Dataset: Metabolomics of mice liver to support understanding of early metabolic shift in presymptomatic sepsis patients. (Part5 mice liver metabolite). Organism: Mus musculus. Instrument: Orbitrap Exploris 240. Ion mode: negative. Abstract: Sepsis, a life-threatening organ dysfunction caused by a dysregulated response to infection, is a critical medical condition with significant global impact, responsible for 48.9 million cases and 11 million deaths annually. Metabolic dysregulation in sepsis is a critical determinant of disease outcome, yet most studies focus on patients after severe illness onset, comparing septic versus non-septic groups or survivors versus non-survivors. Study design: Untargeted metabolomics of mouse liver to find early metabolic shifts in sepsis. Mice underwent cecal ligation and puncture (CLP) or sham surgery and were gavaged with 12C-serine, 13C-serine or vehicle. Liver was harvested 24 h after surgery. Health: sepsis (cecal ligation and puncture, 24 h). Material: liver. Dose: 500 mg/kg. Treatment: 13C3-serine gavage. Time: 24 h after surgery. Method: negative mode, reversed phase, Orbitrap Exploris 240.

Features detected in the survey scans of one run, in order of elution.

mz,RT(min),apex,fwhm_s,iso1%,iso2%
357.922,12.76,4.1e4,37,-,-
142.929,12.76,3.5e4,18,-,-
86.947,12.77,4.9e4,3,-,-
397.138,12.77,3.6e4,3,-,-
284.878,12.77,3.5e4,9,-,-
384.874,12.78,4.0e4,22,-,-
305.870,12.78,3.8e4,39,-,-
330.899,12.78,3.6e4,7,-,-
325.907,12.79,4.1e4,28,-,-
178.961,12.79,3.4e4,13,-,-
102.934,12.80,7.4e4,5,-,-
212.919,12.80,4.6e4,5,-,-
186.934,12.80,4.4e4,52,-,-
738.767,12.80,4.2e4,46,-,-
582.881,12.80,3.8e4,20,-,-
157.863,12.80,3.6e4,12,-,-
367.877,12.80,3.5e4,44,-,-
667.704,12.80,3.5e4,9,-,-
221.842,12.81,3.9e4,11,-,-
290.890,12.81,3.5e4,23,-,-
260.917,12.83,4.8e4,67,-,-
159.887,12.83,4.3e4,26,-,-
778.711,12.83,3.6e4,5,-,-
463.891,12.84,4.1e4,39,-,-
216.870,12.84,3.5e4,10,-,-
262.858,12.85,3.5e4,15,-,-
218.952,12.87,4.4e4,18,-,-
251.915,12.87,4.2e4,47,-,-
199.894,12.87,4.1e4,8,-,-
507.876,12.87,3.5e4,4,-,-
308.864,12.88,4.1e4,16,-,-
136.906,12.88,3.8e4,72,-,-
748.723,12.88,3.6e4,7,-,-
515.823,12.89,1.5e5,3,-,-
527.808,12.89,1.1e5,3,-,-
212.921,12.89,5.1e4,22,-,-
597.790,12.89,5.1e4,8,-,-
189.940,12.89,4.3e4,20,-,-
86.947,12.89,4.2e4,6,-,-
115.957,12.89,4.1e4,4,-,-
561.865,12.89,4.0e4,11,-,-
114.949,12.89,4.0e4,5,-,-
669.749,12.89,3.9e4,6,-,-
203.074,12.89,3.8e4,6,-,-
418.846,12.89,3.7e4,18,-,-
276.896,12.89,3.5e4,41,-,-
339.807,12.90,5.2e4,49,-,-
657.750,12.90,4.9e4,38,-,-
250.884,12.90,4.4e4,14,-,-
224.909,12.90,3.7e4,4,-,-
474.781,12.91,4.0e4,38,-,-
611.718,12.91,3.4e4,37,-,-
102.934,12.92,8.2e4,9,-,-
251.938,12.92,4.0e4,6,-,-
556.720,12.92,3.8e4,11,-,-
519.778,12.92,3.7e4,10,-,-
223.902,12.94,1.3e5,9,-,-
235.827,12.94,4.5e4,17,-,-
544.819,12.94,3.6e4,7,-,-
462.878,12.95,6.0e4,11,-,-
617.768,12.95,4.8e4,4,-,-
294.880,12.95,4.1e4,42,-,-
248.922,12.96,3.6e4,22,-,-
288.936,12.99,4.5e4,76,-,-
550.800,12.99,3.7e4,35,-,-
172.830,12.99,3.4e4,4,-,-
474.192,13.00,1.4e5,9,34,-
479.138,13.00,5.4e4,5,-,-
101.981,13.00,4.4e4,15,-,-
417.849,13.00,3.8e4,26,-,-
526.137,13.01,4.9e4,6,-,-
193.840,13.01,3.5e4,22,-,-
536.166,13.02,8.5e4,6,-,-
766.054,13.02,8.1e4,7,51,35
487.170,13.02,7.4e4,7,-,-
458.128,13.02,5.0e4,5,-,-
429.267,13.02,4.7e4,6,-,-
490.112,13.02,4.4e4,5,-,-
517.241,13.02,3.9e4,5,-,-
542.180,13.02,3.6e4,3,-,-
477.141,13.03,1.6e5,5,27,-
102.934,13.03,6.5e4,6,-,-
756.025,13.03,5.1e4,6,-,-
492.109,13.04,4.9e4,5,-,-
187.098,13.06,4.4e4,18,-,-
131.944,13.06,4.2e4,26,-,-
171.947,13.10,5.2e4,11,-,-
292.883,13.10,3.9e4,34,-,-
582.881,13.10,3.7e4,26,-,-
201.866,13.10,3.6e4,6,-,-
165.894,13.11,3.9e4,9,-,-
174.951,13.11,3.9e4,43,-,-
256.868,13.12,4.7e4,41,-,-
149.004,13.14,4.5e4,95,-,-
414.851,13.14,3.8e4,9,-,-
464.803,13.15,4.0e4,5,-,-
519.778,13.15,3.7e4,13,-,-
604.792,13.17,4.4e4,58,-,-
611.717,13.17,4.2e4,6,-,-
257.920,13.17,4.0e4,28,-,-
